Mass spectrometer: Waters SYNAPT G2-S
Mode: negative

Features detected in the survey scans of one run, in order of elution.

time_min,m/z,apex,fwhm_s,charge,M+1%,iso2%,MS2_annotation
3.24,349.150,3.9e3,17,-,-,-,
3.24,435.093,2.6e3,13,-,-,-,
3.24,346.132,1.6e3,20,-,-,-,
3.30,233.043,6.9e3,17,-,-,-,
3.30,393.119,2.8e3,20,-,-,-,
3.30,389.143,2.6e3,17,-,-,-,
3.30,297.044,2.3e3,17,-,-,-,
3.30,273.043,2.0e3,24,-,-,-,
3.30,381.116,1.8e3,24,-,-,-,
3.38,408.042,1.4e5,12,1,18,34,
3.38,363.165,2.0e4,15,1,18,-,
3.38,236.093,1.9e4,29,-,-,-,
3.38,495.224,6.7e3,15,-,-,-,
3.38,285.133,2.6e3,15,-,-,-,
3.38,431.154,2.4e3,25,-,-,-,
3.38,555.244,1.6e3,33,-,-,-,
3.44,459.150,1.0e4,28,-,-,-,
3.44,397.150,1.7e3,25,-,-,-,
3.50,449.202,1.1e4,12,1,20,-,
3.50,403.160,3.6e3,45,-,-,-,
3.50,471.184,3.0e3,28,-,-,-,
3.50,453.175,2.9e3,15,-,-,-,
3.50,447.186,1.8e3,15,-,-,-,
3.58,197.082,7.6e4,13,-,-,-,C10H13O4-
3.58,219.064,5.3e4,13,-,-,-,
3.58,153.092,2.0e4,17,-,-,-,
3.58,385.186,5.4e3,20,-,-,-,
3.58,287.051,4.2e3,17,-,-,-,
3.58,135.045,3.9e3,20,-,-,-,
3.58,185.082,2.6e3,12,-,-,-,
3.58,425.182,2.1e3,25,-,-,-,
3.58,269.140,1.9e3,17,-,-,-,
3.58,179.071,1.8e3,25,-,-,-,
3.58,258.134,1.6e3,28,-,-,-,
3.64,399.128,6.1e3,17,1,22,-,
3.64,387.202,4.1e3,17,-,-,-,
3.64,245.140,4.0e3,17,-,-,-,
3.64,377.145,1.5e3,40,-,-,-,
3.72,243.124,1.1e4,17,-,-,-,
3.72,313.093,9.4e3,37,-,-,-,
3.72,207.064,6.7e3,25,-,-,-,
3.72,273.007,5.0e3,20,-,-,-,
3.72,265.106,3.8e3,17,-,-,-,
3.72,193.050,3.5e3,17,-,-,-,
3.72,335.075,3.4e3,25,-,-,-,
3.72,141.092,2.8e3,20,-,-,-,
3.72,383.098,1.8e3,21,-,-,-,
3.78,361.150,5.6e4,13,1,16,-,
3.78,383.132,1.5e4,17,1,18,-,
3.78,495.223,2.7e3,20,-,-,-,
3.78,231.124,2.6e3,15,-,-,-,
3.78,451.120,2.2e3,20,-,-,-,
3.86,393.079,7.5e3,20,-,-,-,
3.86,383.170,3.6e3,28,-,-,-,
3.86,253.107,2.5e3,28,-,-,-,
3.86,447.223,1.7e3,20,-,-,-,
3.86,193.035,1.7e3,15,-,-,-,
3.92,385.168,8.7e3,25,-,-,-,
3.92,229.017,6.6e3,12,-,-,-,
3.92,292.118,4.2e3,33,-,-,-,
3.92,449.201,3.9e3,24,-,-,-,
3.92,263.090,3.1e3,17,1,13,-,
3.92,397.149,2.9e3,17,-,-,-,
3.92,453.139,2.5e3,17,1,25,-,
3.92,433.207,1.7e3,25,-,-,-,
3.97,245.139,2.5e3,20,-,-,-,
3.97,473.129,1.6e3,28,-,-,-,
4.05,425.144,4.3e4,15,-,-,-,C20H25O10-
4.05,217.018,2.6e4,13,1,9,-,
4.05,273.043,6.4e3,28,-,-,-,
4.05,137.061,2.7e3,13,-,-,-,
4.05,515.114,2.2e3,25,-,-,-,
4.05,457.134,1.8e3,20,-,-,-,
4.05,227.128,1.7e3,17,-,-,-,
4.11,345.155,1.6e4,24,1,18,-,
4.11,413.142,2.7e3,28,-,-,-,
4.11,287.150,1.9e3,17,-,-,-,
4.11,447.092,1.8e3,28,-,-,-,
4.19,241.108,3.4e3,20,-,-,-,
4.19,540.211,1.8e3,17,-,-,-,
4.25,447.186,6.9e3,20,-,-,-,
4.25,469.169,2.0e3,17,-,-,-,
4.25,375.166,1.5e3,32,1,25,-,
4.33,187.098,2.7e4,12,1,10,-,
4.33,507.148,2.6e4,12,-,-,-,
4.33,237.125,2.2e4,15,-,-,-,
4.33,209.080,1.3e4,12,1,12,-,C9H14NaO4-
4.33,113.024,8.8e3,12,-,-,-,
4.33,125.097,4.0e3,12,-,-,-,
4.33,277.068,2.7e3,12,-,-,-,
4.33,411.128,2.3e3,15,-,-,-,
4.33,425.146,2.1e3,15,-,-,-,
4.39,385.150,1.9e3,44,-,-,-,
4.39,283.028,1.6e3,28,-,-,-,
4.45,153.093,2.7e3,15,-,-,-,
4.45,373.149,2.4e3,12,-,-,-,
4.45,219.064,2.1e3,15,-,-,-,
4.53,337.138,2.6e4,17,-,-,-,
4.53,449.203,2.1e4,20,1,25,-,
4.53,525.233,1.1e4,15,-,-,-,
4.53,243.124,9.3e3,17,-,-,-,
4.53,471.184,5.5e3,25,-,-,-,
4.53,445.208,3.1e3,25,-,-,-,
4.53,405.125,3.0e3,13,-,-,-,
4.53,481.243,1.8e3,32,-,-,-,
4.59,345.156,1.1e6,12,1,14,-,C16H25O8-
4.59,269.151,4.6e5,13,1,12,1,
4.59,413.143,5.9e4,12,-,-,-,
4.59,361.150,1.4e4,13,-,-,-,
4.59,145.062,7.8e3,21,-,-,-,
4.59,481.130,6.2e3,12,-,-,-,
4.59,411.202,1.7e3,17,-,-,-,
4.67,405.176,1.4e5,17,1,15,3,C18H29O10-
4.67,245.140,8.9e4,13,-,-,-,
4.67,427.158,2.4e4,21,1,18,-,
4.67,267.121,2.3e4,17,-,-,-,C12H20NaO5-
4.67,485.166,2.2e4,21,-,-,-,
4.67,227.129,1.3e4,25,-,-,-,
4.67,385.186,7.9e3,17,1,20,-,
4.67,507.148,5.4e3,17,-,-,-,
4.67,361.187,4.1e3,13,-,-,-,
4.67,433.207,3.4e3,33,-,-,-,
4.67,347.170,3.3e3,21,-,-,-,
4.67,495.146,3.1e3,28,-,-,-,
4.67,458.088,1.9e3,17,-,-,-,
4.67,349.202,1.7e3,20,-,-,-,
4.72,273.044,6.3e4,12,-,-,-,C11H13O6S-
4.72,341.031,3.2e3,12,-,-,-,
4.72,327.109,2.8e3,21,-,-,-,
4.72,383.153,2.2e3,25,-,-,-,
4.72,203.129,2.0e3,28,-,-,-,
4.72,283.119,1.7e3,20,-,-,-,
4.80,319.191,5.5e4,12,-,-,-,
4.80,269.139,1.0e4,15,-,-,-,
4.80,217.018,3.5e3,20,-,-,-,
4.80,363.165,2.7e3,15,1,16,-,
4.80,273.171,1.7e3,28,-,-,-,
4.86,345.155,3.2e5,12,1,14,-,C16H25O8-
4.86,413.142,3.9e4,12,1,19,-,
4.86,387.165,3.4e3,24,1,18,-,
4.86,383.170,2.3e3,37,-,-,-,
4.86,549.234,1.7e3,32,-,-,-,
4.92,389.090,1.8e4,15,-,-,-,
4.92,509.239,7.6e3,12,-,-,-,
4.92,481.129,6.2e3,20,1,22,-,
4.92,549.117,3.5e3,12,-,-,-,
4.92,429.195,3.2e3,12,-,-,-,
4.92,329.070,2.7e3,17,-,-,-,
4.92,495.223,2.5e3,20,-,-,-,
4.92,617.105,2.0e3,33,-,-,-,
5.06,543.280,9.3e3,23,-,-,-,
5.06,611.268,2.3e3,17,-,-,-,
5.14,425.181,1.3e4,13,-,-,-,
5.14,513.233,8.1e3,12,-,-,-,
5.14,174.956,4.4e3,93,1,5,-,
5.14,398.127,2.9e3,12,-,-,-,
5.14,447.187,2.0e3,16,-,-,-,
5.14,535.217,1.7e3,17,-,-,-,
5.19,345.156,3.6e4,13,1,18,-,
5.19,243.124,2.9e4,16,-,-,-,C12H19O5-
5.19,265.106,1.5e4,16,-,-,-,C12H18NaO5-
5.19,245.049,1.2e4,16,-,-,-,
5.19,413.142,4.9e3,16,-,-,-,
5.19,455.155,4.5e3,12,-,-,-,
5.19,333.093,2.7e3,20,-,-,-,
5.19,229.018,2.0e3,16,-,-,-,
5.19,361.150,1.9e3,25,-,-,-,
5.19,343.141,1.5e3,20,-,-,-,
5.27,397.150,7.3e3,15,1,25,-,
5.27,465.138,1.9e3,15,-,-,-,
5.27,347.172,1.7e3,23,-,-,-,
5.33,477.104,4.3e3,23,1,26,-,
5.33,145.931,2.8e3,212,1,18,-,
5.33,198.114,2.5e3,20,-,-,-,
5.33,360.240,1.7e3,20,-,-,-,
5.39,239.903,2.3e3,90,-,-,-,
5.39,235.926,1.6e3,196,-,-,-,
5.47,509.239,1.1e4,13,-,-,-,
5.47,457.171,8.5e3,12,-,-,-,
5.47,405.177,5.7e3,13,1,19,-,
5.47,112.986,2.7e3,65,-,-,-,
5.47,248.961,1.9e3,45,-,-,-,
5.53,199.098,7.4e3,17,-,-,-,
5.53,221.080,5.9e3,20,-,-,-,
5.53,273.171,3.3e3,25,1,15,-,
5.53,203.129,2.5e3,12,-,-,-,
5.53,409.187,2.4e3,17,-,-,-,
5.61,451.125,1.6e3,17,-,-,-,
5.67,439.161,4.6e5,13,1,18,-,C21H27O10-
5.67,543.282,3.7e5,13,-,-,-,
5.67,461.143,8.7e4,17,-,-,-,
5.67,339.109,4.0e4,17,-,-,-,
5.67,447.223,1.9e3,40,-,-,-,
5.75,243.033,2.9e4,12,-,-,-,
5.75,449.203,2.0e4,15,1,24,-,
5.75,113.025,1.0e4,15,-,-,-,
5.75,377.181,9.0e3,15,1,17,-,
5.75,471.185,4.3e3,32,-,-,-,
5.75,155.108,3.5e3,15,-,-,-,
5.75,399.164,2.7e3,20,-,-,-,
